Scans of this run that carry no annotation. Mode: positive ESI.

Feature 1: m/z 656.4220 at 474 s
656.420 100
627.919 5
627.415 4
595.998 2
420.225 2
419.224 5
389.249 2
353.255 2
352.264 3
351.248 6
331.214 3
325.207 3
313.203 4
251.185 2
233.178 2
186.123 2
177.137 2
175.132 4
157.119 3
117.091 5
115.078 3
108.085 4

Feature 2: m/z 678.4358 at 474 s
678.432 100
675.449 4
649.934 5
649.423 4
637.380 4
352.253 24
351.250 91
348.285 8
347.176 4
305.245 11
117.090 12
108.082 4
103.039 5

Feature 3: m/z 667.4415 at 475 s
665.430 53
664.908 44
663.904 62
638.381 40
637.375 85
621.170 45
579.342 63
522.297 40
521.291 65
463.291 48
463.249 67
405.213 92
351.255 53
347.169 63
331.216 42
327.138 40
291.216 59
233.181 49
157.103 40
117.091 100
103.038 92
97.065 39

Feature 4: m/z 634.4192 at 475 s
632.453 27
605.906 26
605.401 67
598.896 36
491.277 31
375.202 39
373.225 25
371.235 26
351.249 31
321.243 30
313.193 26
307.217 30
305.245 63
257.248 23
255.154 26
233.174 25
175.133 34
157.123 70
117.090 100
115.075 53
108.084 47
87.043 30

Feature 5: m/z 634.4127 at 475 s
634.408 100
632.288 2
607.423 4
607.365 2
606.400 3
605.913 8
605.398 4
491.278 3
433.239 4
389.250 2
375.198 5
352.256 2
331.208 2
317.154 3
305.246 2
301.145 4
233.173 4
175.135 4
157.121 6
117.093 6
108.087 3
79.066 5

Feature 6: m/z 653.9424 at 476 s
651.435 39
651.392 55
627.918 61
627.416 96
593.345 43
535.307 78
505.338 41
474.815 36
419.220 67
353.261 54
353.232 42
351.248 100
331.212 44
323.139 36
313.196 39
303.134 55
255.161 34
205.104 37
201.166 35
175.131 42
161.079 35
117.091 79

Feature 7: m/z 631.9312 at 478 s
629.438 17
628.422 33
605.909 19
605.401 37
601.355 17
596.087 15
550.324 20
492.288 18
433.240 18
375.201 18
353.222 18
351.305 18
351.250 49
331.207 18
301.139 100
299.143 15
275.243 18
266.141 16
175.131 22
129.974 16
117.091 38
99.081 15

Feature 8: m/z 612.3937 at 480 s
612.397 100
584.397 8
583.887 18
583.393 7
563.323 6
447.263 5
445.304 5
371.203 7
329.740 5
296.190 5
263.242 5
243.069 5
217.116 4
189.085 4
164.925 6
144.088 4
139.080 6
117.091 5
108.087 6
101.094 4
91.056 6
87.049 5

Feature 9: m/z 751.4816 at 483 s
751.480 100
749.488 8
723.487 10
722.474 9
609.394 11
551.296 9
491.247 9
447.276 7
389.247 8
343.222 6
313.202 6
223.156 7
177.115 8
175.138 7
151.116 7
151.069 10
147.067 7
137.107 6
131.071 6
117.092 11
108.083 10
99.103 6

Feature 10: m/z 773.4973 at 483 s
773.494 100
771.485 11
744.482 13
737.474 11
727.542 10
712.412 11
566.331 11
447.297 9
393.208 11
389.259 10
373.227 13
365.108 9
313.199 13
269.064 9
244.932 9
175.141 16
166.917 10
151.079 11
117.094 21
115.076 10
103.038 10
99.080 16

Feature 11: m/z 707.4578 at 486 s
707.456 100
695.416 4
678.456 5
637.372 3
579.328 4
521.292 4
463.253 4
448.297 3
447.291 3
412.484 3
377.260 4
351.252 4
347.169 5
331.245 3
331.213 3
233.174 6
186.123 4
177.121 6
175.133 5
133.084 4
117.090 6
87.042 3

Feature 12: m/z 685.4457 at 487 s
685.441 100
656.431 4
651.390 3
604.409 2
535.310 2
478.264 2
477.265 2
447.290 2
419.226 2
351.243 2
331.213 2
180.091 2
175.133 3
163.099 3
158.133 2
147.065 2
139.073 2
133.091 2
117.091 6
108.084 4
103.041 3
99.087 2

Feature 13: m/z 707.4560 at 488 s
707.455 100
678.957 6
678.457 11
671.945 4
651.630 4
560.814 4
447.286 5
389.268 4
385.357 5
338.855 5
320.075 4
316.140 4
265.029 5
233.170 7
177.118 5
172.124 5
157.127 5
151.096 5
127.038 5
118.096 4
117.089 12
87.044 5

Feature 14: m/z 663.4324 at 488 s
663.428 100
635.425 6
634.430 4
447.288 3
433.241 4
432.224 2
429.281 2
389.245 2
376.205 2
375.200 6
371.242 3
357.191 2
337.208 3
317.158 3
186.136 2
175.131 4
157.122 5
117.090 6
115.074 3
108.085 2
103.036 3
87.042 2

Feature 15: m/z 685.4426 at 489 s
685.441 100
656.934 3
656.434 2
651.387 2
585.302 2
545.372 2
543.994 2
517.035 2
505.338 2
361.184 3
354.077 3
341.958 2
340.258 2
331.211 3
325.214 3
313.206 4
219.127 2
205.110 3
117.090 3
115.076 3
103.037 5
99.079 2

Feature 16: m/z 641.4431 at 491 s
639.360 51
634.916 52
612.409 89
586.036 49
583.404 70
448.767 49
373.232 60
354.111 53
331.165 63
329.274 50
327.131 55
321.236 63
251.034 52
210.117 60
186.120 51
175.133 100
135.098 49
117.090 80
115.077 55
103.074 50
103.054 69
101.098 54

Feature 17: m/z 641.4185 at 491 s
641.413 100
639.410 6
612.909 6
612.407 12
547.109 5
523.424 5
505.299 9
389.251 8
389.208 10
371.247 5
345.194 5
281.200 6
265.162 5
175.133 7
151.082 6
133.084 9
132.097 5
117.090 10
108.086 8
105.068 5
99.081 6
79.063 7

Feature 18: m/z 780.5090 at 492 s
780.502 100
751.486 14
661.458 10
649.424 13
545.376 14
513.322 10
493.270 13
447.296 10
445.291 11
389.254 16
360.756 11
331.198 13
233.167 11
188.137 10
186.123 18
157.120 15
117.091 23
115.077 17
109.031 13
108.086 31
103.038 13
99.079 11

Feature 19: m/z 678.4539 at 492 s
678.456 100
641.917 20
641.421 14
563.411 11
521.336 11
462.289 11
425.079 15
385.272 12
352.249 11
351.249 18
349.228 18
345.279 12
341.282 13
339.154 12
284.102 12
259.159 14
233.176 14
197.118 12
158.079 11
140.109 12
131.073 12
121.110 11

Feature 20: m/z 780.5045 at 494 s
780.501 100
752.001 4
751.520 7
725.424 9
609.348 4
467.175 4
391.263 5
319.173 6
309.220 4
233.173 6
231.035 4
215.162 5
206.133 5
186.126 5
175.136 10
157.122 8
117.093 21
116.070 5
115.072 6
108.088 15
103.038 4
87.045 5

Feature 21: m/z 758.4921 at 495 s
758.489 100
729.997 3
507.260 3
488.335 3
391.189 4
389.252 3
331.207 3
233.181 6
230.148 2
206.139 3
191.130 3
186.121 5
175.131 2
157.121 3
131.070 3
117.091 8
115.076 7
108.084 8
103.038 5
101.060 2
99.079 4
87.043 2

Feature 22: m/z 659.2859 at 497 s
659.287 100
657.497 6
657.448 5
656.936 9
656.444 10
602.136 5
584.254 5
519.307 4
505.274 5
439.354 5
393.948 5
392.164 5
375.197 4
333.109 4
243.147 4
194.007 5
157.123 4
131.071 4
128.077 5
124.077 5
117.073 5
79.065 6

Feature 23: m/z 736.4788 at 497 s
736.477 100
707.495 3
695.420 3
638.369 3
637.368 3
447.293 3
406.210 3
405.211 3
389.250 5
347.168 3
313.195 3
289.130 3
186.129 3
175.135 7
157.122 4
133.084 5
117.091 8
115.076 3
108.085 6
99.080 5
87.046 4
79.068 3

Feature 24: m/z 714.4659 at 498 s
714.463 100
685.962 4
685.461 4
678.473 2
663.943 3
651.397 4
477.265 3
419.224 4
389.253 3
381.737 2
331.247 3
233.172 4
209.097 3
186.121 3
175.132 8
157.122 5
117.090 8
115.075 3
108.086 9
103.037 3
87.043 5
79.061 2

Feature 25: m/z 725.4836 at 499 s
723.454 51
722.453 94
695.413 66
692.447 100
638.389 52
637.372 46
617.366 57
463.249 68
405.211 89
396.098 44
347.171 85
251.185 45
235.156 64
233.170 50
191.094 61
175.131 48
131.070 59
117.090 100
115.075 62
108.085 63
103.038 96
89.060 56

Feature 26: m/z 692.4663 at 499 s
666.398 31
663.941 53
663.450 43
563.373 39
505.329 28
491.273 28
429.281 42
390.261 25
331.210 46
327.227 30
317.159 37
233.174 33
231.157 30
179.092 29
175.132 49
157.126 34
137.105 40
117.090 77
115.076 57
108.085 100
103.037 32
87.043 58

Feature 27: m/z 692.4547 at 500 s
692.451 100
663.453 4
607.385 2
491.288 2
447.294 2
433.278 2
433.243 2
415.231 2
403.232 3
389.252 2
371.252 2
317.161 2
251.189 2
233.176 4
186.124 5
175.134 3
157.125 5
117.089 9
108.087 3
103.040 3
102.070 2
79.062 2

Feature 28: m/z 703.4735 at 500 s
699.957 56
699.945 52
659.294 60
649.372 71
594.354 45
535.308 45
478.281 47
477.265 80
447.286 46
419.224 89
389.250 49
363.235 53
362.185 50
361.185 57
313.198 72
233.178 81
205.108 77
157.123 58
117.091 100
115.072 52
103.039 59
89.060 64

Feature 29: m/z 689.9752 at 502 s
686.968 50
665.411 49
663.957 74
607.368 93
491.287 47
489.269 42
447.303 48
433.250 42
413.235 40
389.255 95
375.205 53
346.327 40
291.227 44
233.183 54
175.136 100
157.144 44
157.125 72
117.094 63
115.079 54
108.088 43
103.040 63
87.044 70

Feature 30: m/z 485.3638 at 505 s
485.364 100
483.388 8
482.326 12
363.218 10
343.205 8
303.910 8
283.266 8
282.288 9
279.174 9
240.919 9
229.041 8
190.165 9
189.125 12
188.076 8
186.971 8
152.079 9
147.047 9
146.982 10
121.111 9
116.992 10
114.056 11
81.026 9

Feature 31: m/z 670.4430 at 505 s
670.443 100
667.394 4
641.942 10
641.437 11
621.374 5
563.345 4
505.326 4
505.307 5
456.286 4
447.259 8
445.280 4
419.271 5
331.178 4
314.211 4
233.178 5
215.148 6
157.105 4
137.105 4
117.091 10
115.075 5
108.087 6
85.031 4

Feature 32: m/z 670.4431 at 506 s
670.442 100
668.498 4
668.418 5
667.423 6
642.455 4
641.936 8
641.436 16
622.403 4
447.261 5
351.307 4
327.228 3
313.199 4
234.179 4
233.179 3
177.115 3
175.132 8
164.875 4
161.114 3
117.090 8
115.077 4
108.086 6
103.075 3

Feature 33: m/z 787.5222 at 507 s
787.518 100
781.115 3
682.428 3
681.419 4
563.341 3
507.292 5
449.240 4
447.300 6
391.200 3
273.211 3
235.121 3
233.175 6
186.123 5
175.135 12
171.103 3
159.139 4
157.124 6
117.093 8
108.087 6
103.040 4
89.063 3
87.059 3

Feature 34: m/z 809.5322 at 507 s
809.530 100
806.504 11
783.464 12
783.056 8
726.444 7
725.447 7
667.391 8
611.897 6
385.243 6
281.938 6
255.064 7
244.170 7
233.176 7
221.780 6
186.125 7
175.138 10
164.932 6
157.125 9
131.070 10
117.093 12
103.038 10
99.081 10

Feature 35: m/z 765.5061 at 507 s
765.501 100
753.464 6
736.497 4
695.418 4
638.367 3
579.345 3
447.294 5
405.204 4
389.251 4
291.224 3
273.214 3
254.132 3
233.178 3
204.154 3
175.134 5
157.123 5
117.091 6
115.077 3
108.089 7
103.040 3
99.082 5
87.045 4

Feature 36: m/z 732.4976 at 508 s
729.983 26
710.448 42
709.442 39
707.427 22
651.398 32
594.359 22
535.309 33
477.270 45
447.298 40
419.227 28
411.233 23
389.256 30
361.185 29
313.200 41
263.149 24
233.172 21
175.135 50
147.066 37
117.091 100
115.077 49
103.040 58
87.044 55

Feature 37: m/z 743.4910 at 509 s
743.489 100
715.496 3
709.436 4
593.362 3
505.340 3
477.271 3
419.227 3
389.257 3
353.209 3
313.204 2
233.179 3
206.140 3
186.128 3
175.134 5
172.086 4
157.126 3
157.106 3
117.091 7
115.074 4
108.088 4
103.041 3
97.064 3

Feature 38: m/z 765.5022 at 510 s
765.500 100
763.556 4
754.474 3
736.499 5
637.378 3
521.321 4
521.291 4
505.336 4
389.253 4
367.272 3
331.209 4
313.198 3
233.174 6
186.122 3
175.132 10
173.121 4
158.124 3
157.123 7
131.073 3
117.092 10
115.073 6
108.085 3

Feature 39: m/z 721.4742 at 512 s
721.474 100
719.130 3
693.512 3
693.472 2
692.994 2
607.367 4
563.362 2
505.340 2
502.082 2
433.238 3
375.197 4
255.154 3
233.175 4
186.123 5
177.114 2
175.130 4
161.083 3
117.093 4
115.075 3
108.084 4
103.036 4
99.080 5

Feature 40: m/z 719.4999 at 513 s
693.464 38
692.972 40
665.407 80
608.374 46
563.404 47
505.335 39
503.326 43
491.285 40
434.241 33
389.242 33
375.198 42
314.200 31
313.201 32
233.173 42
186.110 45
185.901 31
179.101 31
175.131 100
137.112 51
117.091 75
108.083 48
103.038 95

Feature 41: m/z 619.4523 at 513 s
559.018 6
558.019 20
541.012 16
540.008 100
477.992 33
475.995 17
457.984 6
455.988 25
416.968 7
415.979 11
413.979 18
393.973 27
391.979 8
351.969 8
336.946 7
331.954 18
291.943 7
204.976 7
175.132 12
125.992 12
117.092 12
115.073 6

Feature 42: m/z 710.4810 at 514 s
707.451 74
665.406 61
663.396 50
549.331 69
469.262 49
447.294 51
433.239 81
375.198 58
361.224 69
351.254 92
323.722 52
318.173 49
300.194 50
291.216 59
280.033 49
233.180 61
186.124 61
175.129 83
143.071 50
117.089 100
108.087 53
103.040 95

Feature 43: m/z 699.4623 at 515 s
699.458 100
671.991 3
671.457 4
670.958 4
670.455 7
651.435 4
640.098 4
626.451 3
621.393 4
437.236 3
389.257 5
389.219 4
371.248 4
351.271 3
331.221 4
262.202 3
186.119 3
157.123 3
132.988 3
117.090 6
115.077 6
101.066 3

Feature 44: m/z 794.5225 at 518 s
794.522 100
792.637 3
792.168 4
766.004 4
753.460 4
695.417 4
693.404 4
505.335 5
477.269 4
447.286 5
389.249 5
347.176 3
310.185 4
233.178 4
175.131 7
163.093 4
157.124 5
131.069 4
117.092 4
115.075 4
108.088 6
97.064 8

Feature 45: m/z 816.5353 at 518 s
816.534 100
739.439 3
623.372 3
507.271 4
457.452 3
449.243 4
447.286 4
391.231 4
391.191 5
389.253 5
333.152 5
313.199 3
291.219 4
233.172 7
175.134 7
157.122 8
137.107 4
117.092 5
115.074 4
108.088 4
87.045 6
81.031 5

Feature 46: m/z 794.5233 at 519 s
794.518 100
792.511 3
791.506 3
766.018 4
765.510 3
754.466 3
753.460 4
579.334 4
506.342 3
505.335 3
447.294 3
430.277 3
406.214 3
405.208 4
215.144 2
191.092 3
175.131 6
157.124 3
147.068 3
137.106 4
117.089 10
108.084 6

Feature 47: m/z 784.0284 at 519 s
781.003 22
780.498 22
753.460 34
751.494 37
696.428 25
695.425 38
638.384 23
637.375 32
579.337 25
521.294 45
463.247 47
447.296 27
405.205 38
325.229 24
197.115 22
175.135 54
157.120 35
147.063 23
117.093 100
115.076 22
108.087 34
103.037 31

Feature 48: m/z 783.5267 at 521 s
781.472 59
781.010 64
780.013 69
751.507 54
750.488 60
681.438 70
579.336 77
507.329 61
490.307 64
463.249 56
391.232 66
389.256 95
373.236 54
331.208 68
233.172 67
215.150 56
175.132 56
157.122 92
117.091 100
115.077 83
99.080 55
87.043 56

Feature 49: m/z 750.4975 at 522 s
750.496 100
748.495 3
748.159 2
747.814 4
747.485 4
723.454 3
666.417 2
549.324 2
491.286 3
433.243 3
389.255 4
375.202 4
371.238 2
317.163 2
313.202 2
233.171 4
175.135 7
157.122 3
157.104 4
117.092 4
108.087 3
103.042 4

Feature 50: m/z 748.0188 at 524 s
745.508 71
744.497 100
723.455 70
721.482 55
688.128 48
621.421 54
491.282 53
447.297 91
433.242 72
389.259 70
375.197 78
373.241 55
317.163 56
313.203 59
233.177 100
186.127 44
177.113 47
175.134 52
131.072 47
117.091 63
115.078 88
99.082 58

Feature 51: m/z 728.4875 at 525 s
728.481 100
724.831 3
723.488 3
700.490 4
699.982 4
699.477 6
680.434 3
679.433 5
621.419 3
503.318 3
447.248 5
390.224 3
389.249 7
369.205 3
244.164 4
233.176 9
175.135 8
175.096 3
157.123 3
117.092 8
108.087 5
99.086 6

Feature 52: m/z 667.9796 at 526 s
665.767 42
665.099 57
664.756 100
664.428 87
662.570 41
567.306 42
563.377 37
505.335 58
448.282 41
447.298 85
445.290 36
390.256 46
389.251 75
331.215 42
313.201 52
308.082 46
291.225 52
186.129 60
117.090 91
115.074 60
108.086 59
81.072 40

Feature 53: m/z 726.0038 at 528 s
722.505 44
699.980 71
699.478 62
679.421 64
564.339 44
507.311 46
505.302 48
448.302 42
447.302 57
447.258 46
389.252 100
387.243 42
371.216 52
331.215 71
331.173 51
291.190 44
186.105 55
175.135 89
133.089 47
117.092 82
115.073 48
99.079 80

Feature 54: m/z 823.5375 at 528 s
823.538 100
812.500 4
695.417 4
637.376 4
580.343 4
563.376 4
521.294 3
447.294 6
405.249 3
389.249 4
348.179 4
291.214 3
233.171 9
191.092 4
175.133 7
163.094 3
157.123 3
118.095 4
117.091 6
115.075 6
108.084 8
99.077 3

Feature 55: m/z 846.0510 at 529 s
846.051 100
844.519 7
798.491 7
740.471 6
624.375 5
505.329 8
449.232 5
391.190 5
389.243 5
331.206 5
255.152 5
233.177 5
215.166 5
197.115 5
186.126 6
175.130 6
157.122 8
157.102 12
117.090 11
115.076 7
108.086 5
103.037 6

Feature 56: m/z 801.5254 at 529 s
801.521 100
737.514 4
651.408 4
621.412 3
593.338 4
527.350 3
506.341 3
478.268 4
477.260 4
447.292 3
419.224 5
389.250 10
263.143 4
233.175 9
205.105 3
186.124 4
175.132 6
157.101 4
117.093 7
115.076 3
108.085 3
101.099 5

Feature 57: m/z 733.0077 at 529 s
730.482 27
729.976 100
729.484 55
728.975 26
727.347 17
709.474 17
700.489 21
699.459 39
651.423 27
593.381 32
506.318 17
505.406 19
447.296 22
429.335 17
419.259 20
389.248 25
362.218 20
361.216 24
331.214 23
263.182 19
197.109 17
133.086 19

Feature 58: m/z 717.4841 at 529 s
696.441 41
679.414 66
622.410 46
621.386 47
607.394 41
563.334 58
491.316 55
448.251 42
447.257 59
389.213 100
369.201 44
313.193 53
291.174 40
233.174 57
175.130 60
175.097 59
157.121 69
117.090 76
117.054 78
115.074 52
99.082 49
89.058 54

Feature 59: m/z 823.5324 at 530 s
823.529 100
811.499 3
767.485 4
755.457 5
753.451 4
637.378 4
593.335 4
521.281 7
447.286 4
405.204 5
253.117 4
233.170 7
223.133 3
186.124 5
175.130 7
157.105 6
133.085 6
117.092 4
115.075 3
108.082 5
103.037 5
99.079 3

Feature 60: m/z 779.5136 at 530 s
779.505 100
750.992 5
723.449 4
722.807 4
506.322 4
499.778 4
493.300 3
489.264 3
448.256 3
433.235 4
389.243 4
375.188 3
327.198 4
233.171 7
205.106 4
188.104 3
175.132 5
157.120 5
117.089 12
115.074 5
108.085 14
103.037 8

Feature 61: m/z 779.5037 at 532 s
779.502 100
750.996 3
750.512 3
723.435 3
665.391 3
607.356 3
491.278 3
433.229 2
389.244 6
371.231 3
317.151 3
233.172 4
186.120 4
175.131 5
173.112 3
157.121 3
117.088 6
115.073 3
108.084 6
103.034 4
99.079 5
87.044 3

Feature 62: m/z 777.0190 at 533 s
750.484 59
608.367 57
607.355 49
552.363 46
549.314 99
505.325 76
491.274 85
447.286 53
389.240 78
313.193 55
291.213 49
271.147 60
233.167 47
215.140 71
197.112 50
186.122 73
175.130 78
157.120 75
157.100 61
117.089 70
108.083 64
99.078 100

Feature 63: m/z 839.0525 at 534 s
839.053 100
837.524 15
836.507 5
784.493 6
783.488 5
757.994 6
668.413 5
667.414 5
435.257 5
433.227 8
331.200 6
313.194 9
302.697 5
233.171 7
197.117 6
186.133 5
175.125 7
151.083 6
144.083 5
133.084 7
117.089 15
103.036 10

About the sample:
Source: Mus musculus
MS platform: maXis
Treatment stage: Post-treatment
Treatment: drinking water only (control)
Method: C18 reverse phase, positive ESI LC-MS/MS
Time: day after treatment: d13
Material: feces
